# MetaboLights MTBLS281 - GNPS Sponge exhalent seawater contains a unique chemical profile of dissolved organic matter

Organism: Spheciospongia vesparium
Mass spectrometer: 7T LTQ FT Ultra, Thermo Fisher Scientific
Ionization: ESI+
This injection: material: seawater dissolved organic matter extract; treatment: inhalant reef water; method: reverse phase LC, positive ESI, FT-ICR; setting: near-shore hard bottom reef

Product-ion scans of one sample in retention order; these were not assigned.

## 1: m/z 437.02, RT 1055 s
419.0327 100
291.0739 58
292.0155 23
391.1124 21
418.1692 18
401.0517 11
373.1382 8
420.0091 6
274.0803 6
392.0244 5
310.2281 5
232.1416 4
400.2677 3
393.3141 3

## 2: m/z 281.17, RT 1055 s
263.0563 100
235.0743 16
245.1486 13
253.0344 9
239.0290 7
221.0094 5
219.1362 5
264.1027 5
247.1123 5
237.1885 4
217.1233 4
207.0461 3

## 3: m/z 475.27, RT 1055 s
457.1284 100
439.0346 24
456.2438 15
411.1614 14
429.2411 12
347.1840 11
431.2201 8
428.7006 8
457.9722 8
415.2716 7
430.2577 7
465.5712 6
348.3009 4
413.0095 4

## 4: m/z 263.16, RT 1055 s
245.0778 100
203.0214 16
217.0365 16
207.0489 13
235.1950 12
189.1489 12
227.1209 10
160.9601 10
201.0524 6
185.1738 6
219.1929 6
246.0225 6
221.0806 5
205.0614 5

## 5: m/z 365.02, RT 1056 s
347.0542 100
124.9918 34
346.1674 31
306.9280 27
220.0195 20
323.0606 18
328.9593 17
319.0919 12
202.0113 12
248.0457 9
236.9556 9
305.0924 7
107.0107 7
195.0637 6

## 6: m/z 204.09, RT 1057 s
185.9536 100
125.9123 58
167.9750 32
137.9341 18
143.9752 5
176.0285 4
187.1464 4

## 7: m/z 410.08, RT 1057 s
364.9766 100
392.1683 57
391.1306 38
392.9748 15
374.1032 13
347.1306 11
364.2200 11
381.2017 9
383.2084 6
348.1935 5
323.2144 5
346.2115 5
363.3199 5
350.1631 5

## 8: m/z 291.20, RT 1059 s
273.0978 100
197.1698 56
207.1034 29
245.1269 21
231.0910 15
255.0531 14
151.0082 12
189.1513 9
263.1497 9
179.0207 8
217.0491 8
274.1216 8
247.2421 6
249.1418 6

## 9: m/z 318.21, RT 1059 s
300.1199 100
272.2527 15
276.2115 11
273.9534 8
282.1583 7
258.1030 6
301.2468 5
260.2341 5
261.0775 5
273.0972 5
259.2154 5
248.2346 4
218.1903 4
288.3034 4

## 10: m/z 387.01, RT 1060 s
369.1087 100
368.1677 31
341.1703 20
355.2279 13
351.3447 13
343.1981 10
339.9822 9
323.1463 9
359.0005 9
327.2357 8
230.9023 5
342.2392 5
217.1650 5
236.9766 4

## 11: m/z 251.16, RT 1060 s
233.0961 100
205.0842 15
215.0393 8
191.0681 7
193.1321 7
209.2140 7
186.9893 6
223.0225 5
207.1563 5
177.0915 4
234.1787 3

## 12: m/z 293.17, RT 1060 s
275.0502 100
256.9875 16
219.1100 15
247.0807 14
233.0941 9
220.2174 6
249.1827 5
265.0289 5
276.1754 4
260.9818 4
274.1096 4
229.0182 4
215.1839 4
191.1700 4

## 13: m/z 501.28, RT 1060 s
483.2451 100
373.1828 22
465.1819 16
455.1541 15
447.2881 9
441.1997 7
456.1415 6
419.2540 6
484.1832 6
473.2245 6
459.7331 5
471.2157 5
457.2973 5
417.4092 4

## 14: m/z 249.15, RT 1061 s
231.0214 100
203.0321 33
221.0689 15
189.1191 12
205.0024 7
217.1862 5
206.9749 5
175.1593 5
193.2053 5
185.1351 4
213.1072 4
232.0536 4
190.9851 3
147.1220 3

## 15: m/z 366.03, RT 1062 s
347.0205 100
348.1148 64
125.0127 32
306.9472 21
322.9611 18
321.1343 15
329.1474 15
319.0768 14
349.0438 12
330.0941 12
220.1177 11
125.9228 11
320.1741 9
221.1204 9

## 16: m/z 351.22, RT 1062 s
333.1286 100
315.1297 24
224.1314 14
287.2083 11
305.1598 11
288.2320 9
323.2880 9
223.1976 6
291.2159 6
334.1391 5
297.3046 4
307.1277 4
306.0791 4
293.1429 4

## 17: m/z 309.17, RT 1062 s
291.0777 100
273.0417 20
263.1283 15
215.1231 12
281.1693 9
245.0784 8
249.1041 6
276.9350 5
292.1062 5
251.1842 4
265.2093 4
195.1535 3
221.1652 3
223.2674 3

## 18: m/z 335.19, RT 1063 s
317.1727 100
299.1581 20
289.1336 19
271.1936 6
291.2318 5
275.0894 5
303.1624 5
257.1367 5
307.1488 4
277.1985 4
317.9461 4

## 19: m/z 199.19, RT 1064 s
180.9880 100
157.0338 23
170.9562 22
83.9807 17
82.9600 16
93.0290 11
153.0793 10
98.0335 10
182.0789 10
162.9201 9
108.0462 8
158.0175 8
100.0786 8
93.8763 8

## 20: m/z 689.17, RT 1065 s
671.0478 100
670.1703 59
671.6483 42
652.2327 41
652.9673 23
644.2576 23
643.4165 21
645.2336 19
561.1886 17
645.8865 15
516.1091 14
657.2695 12
378.1451 12
672.1948 12

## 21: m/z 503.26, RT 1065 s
485.0346 100
467.2856 42
457.1406 13
375.1433 11
449.2010 8
459.2528 8
458.2258 7
486.3906 6
395.2635 4
383.0922 4
387.2027 4
411.2637 4
439.2645 4
441.1929 4

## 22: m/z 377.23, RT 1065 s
359.1591 100
358.1672 23
341.1260 19
331.1759 19
317.1057 13
345.3294 10
332.0999 10
344.1690 8
313.0730 8
377.2303 5
333.3051 5
360.0990 4
199.1963 4
323.2905 4

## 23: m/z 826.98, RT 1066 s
808.6007 100
809.1805 100
668.9185 67
807.9080 65
784.1889 57
637.0845 49
722.2316 36
699.1801 34
735.9069 32
728.8167 31
701.4308 30
537.1080 28
764.1547 26
745.2396 25

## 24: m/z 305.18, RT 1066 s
287.0846 100
259.0448 15
269.1129 12
245.1777 8
277.2226 7
217.1306 7
241.2734 7
287.9367 6
243.2379 5
203.1019 5
263.2436 4
206.9917 4
221.0152 4
246.9729 4

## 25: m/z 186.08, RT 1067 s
168.0257 100
125.8573 24
143.9532 22
158.0533 6
130.1075 6
126.9267 6
138.0847 5
142.0878 5
139.8223 4
169.0204 3

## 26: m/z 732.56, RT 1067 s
696.9929 100
714.2861 83
577.3457 48
686.6990 46
714.8408 46
604.2642 35
704.2042 35
669.1215 32
694.2515 31
687.9259 27
660.1229 23
391.9695 22
399.4013 21
671.0568 18

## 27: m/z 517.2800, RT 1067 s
499.1187 100
481.3020 35
389.2426 19
471.3069 12
455.2001 9
480.7534 7
500.1685 7
301.1458 6
463.2416 6
453.3688 5
489.1351 4
403.1976 4
495.2756 4
473.4033 4

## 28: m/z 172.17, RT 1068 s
130.0812 100
116.0316 40
154.1723 6

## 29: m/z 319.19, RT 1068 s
301.0844 100
273.1106 18
283.0996 12
259.3164 11
291.2367 6
219.2361 6
244.9813 6
275.1525 6
255.2204 5
263.0783 4
261.1209 4
286.9957 4
241.0735 4

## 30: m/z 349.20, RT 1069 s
331.1074 100
313.0878 22
303.1064 14
289.1387 6
304.2440 5
271.2365 5
320.9473 4
330.3034 4
285.1974 3
291.0638 3
332.2073 3
233.1425 3

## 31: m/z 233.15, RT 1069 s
215.1174 100
191.1105 42
205.0781 24
159.0993 22
187.1006 21
149.1582 13
173.0355 13
171.1092 11
197.1657 9
121.0693 8
188.0595 8
190.1428 8
177.1062 8
145.0554 8

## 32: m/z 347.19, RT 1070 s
329.1598 100
301.1786 25
311.1479 15
287.1470 10
328.6514 7
285.2579 6
283.1630 6
187.0539 5
259.2628 5
303.2246 5
233.1523 5
289.0659 4
203.2177 4
319.0423 4

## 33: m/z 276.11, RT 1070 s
258.0806 100
230.1766 20
248.1017 18
257.3074 13
216.1763 13
202.0966 11
234.0686 10
201.1523 8
232.1478 7
220.2367 7
186.1034 7
240.2133 6
244.0020 6
139.9483 6

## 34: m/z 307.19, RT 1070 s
289.1362 100
271.0619 18
261.1268 18
290.1057 7
279.0784 6
243.1457 6
233.0733 5
247.1730 5
263.3281 5
219.0840 4
229.2107 4
195.0104 4
249.1229 4
265.3138 3

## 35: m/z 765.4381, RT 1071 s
747.2094 100
729.2401 36
746.5991 30
748.0983 14
671.3187 11
705.3995 11
343.0150 11
635.5090 8
756.1256 8
565.4312 8
712.1901 8
711.4338 8
721.5119 7
644.9028 7

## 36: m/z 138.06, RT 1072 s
95.9608 100
96.8792 39
119.8965 19
110.0555 18
120.9861 13
111.0430 10
69.0108 6
82.0941 5
93.1009 4

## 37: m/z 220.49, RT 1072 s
202.9952 100
202.0685 97
193.0140 33
192.1942 30
175.0500 28
179.0173 28
176.9756 28
178.0765 25
160.9963 18
174.0521 14
204.0854 14
176.1366 10
139.1098 9
156.9032 6

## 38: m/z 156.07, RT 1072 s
137.9648 100
113.9366 90
109.9980 44
95.9750 12
127.9686 11
138.9800 9
115.0388 6
112.1089 5
97.0548 5
110.9119 5
123.9858 4
98.9154 4

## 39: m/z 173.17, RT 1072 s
131.1013 100
131.9324 58
130.0276 26
117.1069 25
116.0951 16
154.9643 13
145.1194 9
59.9277 6
113.0062 4

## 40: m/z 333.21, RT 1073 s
315.1000 100
297.1490 22
287.1312 18
269.0360 7
289.2621 5
273.0609 5
303.3283 5
271.1608 5
187.1136 4
255.0001 4
205.1684 4
316.1985 4
277.0828 3
279.0946 3

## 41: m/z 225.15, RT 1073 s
207.0327 100
197.0418 22
210.2078 14
165.0130 13
183.0700 13
179.0452 12
169.0929 10
108.9247 9
123.0519 8
100.0581 7
181.0054 7
189.1275 7
184.0832 6
208.0279 6

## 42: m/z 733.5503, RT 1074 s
715.1702 100
697.2231 59
605.5252 35
716.2302 25
689.3309 23
449.0840 22
671.1425 22
353.2716 21
687.1071 20
606.1546 20
670.1809 18
389.4166 18
705.3903 13
509.3908 12

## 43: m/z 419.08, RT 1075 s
404.0229 100
401.0320 71
405.1538 25
400.1223 17
383.1605 16
355.1759 11
403.0276 10
373.0713 10
389.0687 9
374.1082 6
382.0186 6
359.2492 5
377.3982 5
185.0687 5

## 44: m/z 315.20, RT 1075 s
297.0438 100
269.1195 18
251.1162 11
241.1668 10
255.1094 9
279.2847 7
259.1084 7
273.0477 7
287.1396 7
298.1576 5
173.1030 5
189.0664 4
159.1292 4
257.0890 3

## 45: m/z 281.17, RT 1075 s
263.0553 100
235.1121 23
221.0661 13
253.0326 13
245.0894 12
217.1503 6
239.1351 5
207.0328 5
264.0562 4
165.1854 3
205.1411 3
225.0397 3

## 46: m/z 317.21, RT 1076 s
299.0480 100
271.1119 15
281.2170 12
257.0071 9
255.1763 7
253.0243 7
289.2197 7
273.1662 5
213.0874 5
243.1443 5
259.2368 4
229.1883 3
247.1039 3

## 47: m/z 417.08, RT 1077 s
402.1078 100
399.0691 54
402.9812 27
398.2503 17
371.0592 15
387.0848 11
353.0742 8
381.1245 7
375.0771 6
183.0064 5
357.0107 5
400.9559 5
397.7384 4
321.0216 4

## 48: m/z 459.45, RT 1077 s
441.1640 100
442.0818 14
423.0552 13
413.1964 13
415.2140 7
332.0551 6
399.2113 5
331.1369 4
397.2035 4
416.1288 4
313.1318 4
414.0693 3

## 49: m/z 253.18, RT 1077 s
235.0359 100
207.0957 14
197.0697 13
192.9613 11
225.1471 10
191.1023 9
236.0707 9
211.1267 8
208.9062 7
217.1952 5
222.9597 4
221.0085 4
194.9845 4
175.0990 4

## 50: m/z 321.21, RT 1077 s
303.1752 100
275.2195 22
285.1163 15
261.0821 11
257.0551 10
321.2104 8
289.1025 6
207.0479 5
247.2503 5
293.0801 4
193.1236 4
279.2227 3
263.1570 3
304.1251 3

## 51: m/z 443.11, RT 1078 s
425.0656 100
315.1292 21
424.1418 18
397.1815 17
407.0935 14
379.1850 12
399.1438 11
425.7583 8
383.1323 5
316.1125 5
297.0658 5
269.2311 5
298.2086 4
371.4219 4

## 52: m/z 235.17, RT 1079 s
217.0953 100
179.0995 38
189.0201 28
175.1392 19
207.1793 17
193.0411 14
198.9961 10
161.0970 9
218.1326 7
177.1071 7
176.2140 5
163.1026 5
172.9836 5
139.0934 5

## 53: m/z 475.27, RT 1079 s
457.0973 100
439.1009 31
456.0425 13
429.0193 11
347.1837 7
329.1423 7
411.2239 7
421.1998 4
330.3002 4
431.2526 4
458.2547 3
395.3921 3
414.3255 3
412.0547 3

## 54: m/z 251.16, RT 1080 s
233.0654 100
205.1071 13
209.1220 9
223.1291 9
191.1038 9
193.1012 8
215.2357 6
207.1209 5
218.9665 4
177.1429 4
234.0116 4

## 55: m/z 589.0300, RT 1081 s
571.0474 100
570.0367 74
545.1245 20
553.2209 19
543.0967 18
525.3111 18
461.1658 14
544.1662 13
460.4045 10
317.1503 8
557.1993 8
529.0642 8
535.2990 8
552.2858 8

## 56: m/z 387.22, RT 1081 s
369.1211 100
343.1921 14
351.2551 12
341.2580 12
180.0352 9
207.0147 7
359.1794 7
313.0002 6
327.2546 6
323.1601 5
342.1715 5
369.8351 3
309.1468 3
287.2073 3

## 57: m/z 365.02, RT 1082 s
347.0156 100
124.9723 30
346.1782 30
306.9074 25
322.9218 18
220.0081 17
248.2380 16
329.0941 13
319.0934 12
202.0382 10
328.1301 8
237.0116 7
249.0514 7
107.0043 7

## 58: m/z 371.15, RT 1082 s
353.0602 100
339.0128 52
311.0764 19
325.0944 16
335.1848 11
321.0260 10
327.1142 9
352.1699 9
341.0596 8
354.3098 7
326.2692 7
334.2252 6
307.1988 6
243.0019 5

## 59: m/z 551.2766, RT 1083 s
533.0293 100
515.1797 63
469.1830 15
504.8893 14
496.9439 13
505.3900 12
532.1064 11
533.9639 10
507.3233 10
487.2244 10
423.2410 9
460.9607 8
277.1717 8
508.1700 7

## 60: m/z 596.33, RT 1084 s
551.0028 100
533.0684 92
578.1320 52
515.0582 44
559.9759 42
578.9709 35
553.1212 22
561.0369 21
552.1926 19
469.2142 17
451.0197 15
497.3160 15
377.0039 14
522.1011 13

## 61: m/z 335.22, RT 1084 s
317.1476 100
289.1654 30
299.0962 19
318.1820 7
302.9655 6
275.2394 5
291.2755 4
204.9759 4
307.1526 4
271.2187 4
290.1172 3
257.1369 3
253.1759 3
179.1990 3

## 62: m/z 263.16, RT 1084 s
245.0930 100
217.0503 17
235.1806 14
263.1599 12
221.1043 12
203.1604 10
219.0443 6
227.1129 6
189.1170 5
246.0346 4
158.9561 4
185.1479 3
177.1758 3

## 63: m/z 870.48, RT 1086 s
852.3380 100
851.4261 64
834.3275 26
665.1950 19
674.3060 16
547.2446 12
646.3792 10
468.0341 9
664.4101 9
647.1442 9
841.6588 8
771.5616 8
673.3563 7
808.2921 7

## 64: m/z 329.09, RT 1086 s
311.1099 100
275.1847 14
297.1216 14
283.1180 13
293.1028 6
310.1078 4
296.2532 4
301.1681 4
253.2034 3
269.1404 3

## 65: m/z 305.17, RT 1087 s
287.0807 100
259.1527 19
269.1626 12
245.1300 12
277.0846 6
261.1992 6
231.1935 4
273.2223 4
203.1381 4
226.9397 4
247.1946 3
240.9274 3

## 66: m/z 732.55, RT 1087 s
714.2972 100
686.9911 17
670.2784 13
715.2990 13
687.9738 12
697.3420 12
696.2877 12
342.1673 11
257.2064 11
633.1645 8
678.9078 7
375.0591 7
594.3179 6
294.2020 6

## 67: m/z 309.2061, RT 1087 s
291.0545 100
263.0483 17
273.0343 14
249.0906 7
292.0928 5
290.2641 5
247.1646 5
227.1248 4
252.9847 4
265.2161 4
221.2025 3

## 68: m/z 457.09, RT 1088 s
439.0520 100
438.3341 44
329.1016 35
421.0661 24
311.2642 18
411.0291 14
393.0789 12
293.1221 11
265.1554 10
419.9637 9
395.2275 8
413.1104 7
440.0321 7
283.2899 7

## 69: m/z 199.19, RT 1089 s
181.0766 100
157.0100 21
171.1169 16
182.0533 16
153.0675 14
98.0764 11
140.1812 8
97.0221 8
138.9873 8
163.1492 7
107.9702 7
83.0796 7
80.9848 7
84.0700 7

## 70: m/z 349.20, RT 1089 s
331.1359 100
313.0986 24
303.1537 19
289.1900 9
321.2571 6
285.2311 5
305.0426 5
233.2107 5
332.0947 4
267.2303 3
317.2196 3
187.0020 3
304.1654 3
273.1051 3

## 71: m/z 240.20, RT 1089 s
223.0746 100
222.0293 74
130.0964 55
186.9710 33
194.1598 12
128.0849 10
180.0263 9
195.1392 9
198.0717 7
205.1516 7
212.1866 6
121.0007 5
181.0166 5
167.1455 5

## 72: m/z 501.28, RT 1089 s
483.1797 100
465.2675 26
455.2796 20
373.2416 18
374.2762 12
457.2640 11
439.1147 11
484.1236 9
437.1955 7
473.1135 6
441.3298 6
387.1928 5
383.1320 4
438.2218 4

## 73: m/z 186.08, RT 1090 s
168.0146 100
144.1323 44
125.9227 32
127.0210 8
138.0479 7
140.1335 6
157.9708 5
130.0825 4
142.0321 4
98.0207 3

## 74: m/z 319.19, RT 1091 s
301.0611 100
273.1440 16
283.1462 11
259.1589 8
255.1454 8
291.1009 7
244.9764 4
275.1043 4
261.1076 3
241.1455 3
231.1998 3

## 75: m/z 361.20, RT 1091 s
343.1621 100
325.0861 18
315.2033 15
301.1511 14
297.0875 12
342.1209 8
234.2700 7
319.1212 6
329.1342 6
283.3044 5
316.0708 4
232.9783 4
330.2263 3
286.8347 3

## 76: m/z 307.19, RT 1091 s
289.1055 100
261.1475 12
271.1353 10
247.1432 7
288.2079 7
278.7811 5
290.0712 5
249.1901 4
275.1396 4
263.1628 3
243.1908 3

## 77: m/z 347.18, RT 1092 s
329.1062 100
311.1980 18
301.1758 15
319.1441 10
283.0667 9
287.2189 8
305.2518 7
329.9820 6
265.2044 5
291.0426 4
277.1265 4
273.1874 4
249.0323 4
289.1182 4

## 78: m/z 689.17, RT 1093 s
671.3037 100
670.1884 86
670.7749 80
653.3054 59
652.0033 42
625.3710 37
671.9202 36
652.7520 36
300.9563 25
659.9313 21
629.4549 21
589.1917 19
645.3622 18
561.4161 17

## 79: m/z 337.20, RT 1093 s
319.0695 100
301.1891 27
291.1434 14
273.1731 7
309.1537 5
305.0408 5
277.1694 4
293.3559 4
237.1316 4
281.0577 4
320.1180 3
209.1933 3
283.2030 3
287.1228 3

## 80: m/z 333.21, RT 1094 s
315.1444 100
287.0635 22
297.1425 12
271.1039 9
273.0568 7
269.2870 6
289.1536 5
316.1598 5
301.0834 5
261.1089 4
246.9961 4
291.0357 4
305.0019 3
258.9280 3

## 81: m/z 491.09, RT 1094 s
473.0270 100
472.1866 29
455.0560 25
336.9809 19
445.2747 19
446.0780 13
345.0782 12
362.9973 12
427.1740 11
409.2135 8
327.1482 7
429.2858 6
460.7408 5
430.0515 5

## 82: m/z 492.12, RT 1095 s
474.1890 100
473.3112 73
337.1750 55
447.1742 31
475.2323 31
429.2659 21
445.0929 18
438.1237 12
332.2039 9
430.3009 9
446.3010 9
374.1113 8
392.1470 7
457.2023 6

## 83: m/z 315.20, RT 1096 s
297.0711 100
269.1960 19
279.1266 11
255.1769 8
251.0687 8
217.0460 7
287.1330 7
241.1033 7
189.1385 6
259.2764 6
273.1665 6
199.2207 5
173.0591 4
283.0570 4

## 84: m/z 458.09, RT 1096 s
439.0952 100
440.1210 56
329.1094 38
330.0791 31
421.1269 28
311.0743 27
413.2436 22
411.0998 18
312.1043 14
314.8726 13
293.1787 11
395.0114 11
422.1330 11
283.0975 10

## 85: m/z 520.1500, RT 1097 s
502.2143 100
501.1744 70
457.0767 64
503.0803 56
329.0799 40
456.2545 35
475.0492 30
483.2244 22
476.2814 17
474.1682 17
311.0908 16
485.1703 16
292.9587 15
461.3132 12

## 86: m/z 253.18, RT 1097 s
193.0199 100
235.0703 72
197.1958 8
216.9723 7
207.0552 6
225.0071 6
211.0842 5
236.1502 4

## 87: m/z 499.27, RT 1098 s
481.1036 100
371.0867 37
455.3011 24
463.3008 17
453.1704 11
482.3189 11
439.3957 8
435.8754 7
353.0932 6
417.0450 5
456.2990 4
363.0318 4
445.1681 4
336.6707 3

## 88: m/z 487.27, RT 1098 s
469.1210 100
451.1660 22
441.2213 15
443.2152 9
470.1610 8
423.2077 7
360.0553 7
442.2732 6
425.1365 6
407.2347 5
359.2132 5
468.4028 5
424.4093 5
387.0955 4

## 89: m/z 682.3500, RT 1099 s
664.2946 100
665.3486 30
627.5170 25
666.6072 21
663.7592 21
619.5964 20
637.0358 19
636.2711 18
650.7500 17
618.3445 17
645.3525 16
600.6512 15
555.4352 15
597.0809 14

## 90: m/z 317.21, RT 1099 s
299.1449 100
271.1798 18
281.1624 16
257.2860 10
317.2130 8
289.2867 6
239.1869 5
243.3043 5
247.1687 5
187.1793 5
252.9780 4
285.0133 3

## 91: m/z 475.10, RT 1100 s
457.1118 100
456.1263 47
439.1333 21
429.1051 16
430.2072 11
329.2182 11
413.3034 10
438.2066 10
347.2609 10
411.2298 10
421.1481 9
415.1835 6
330.2979 6
458.0132 5
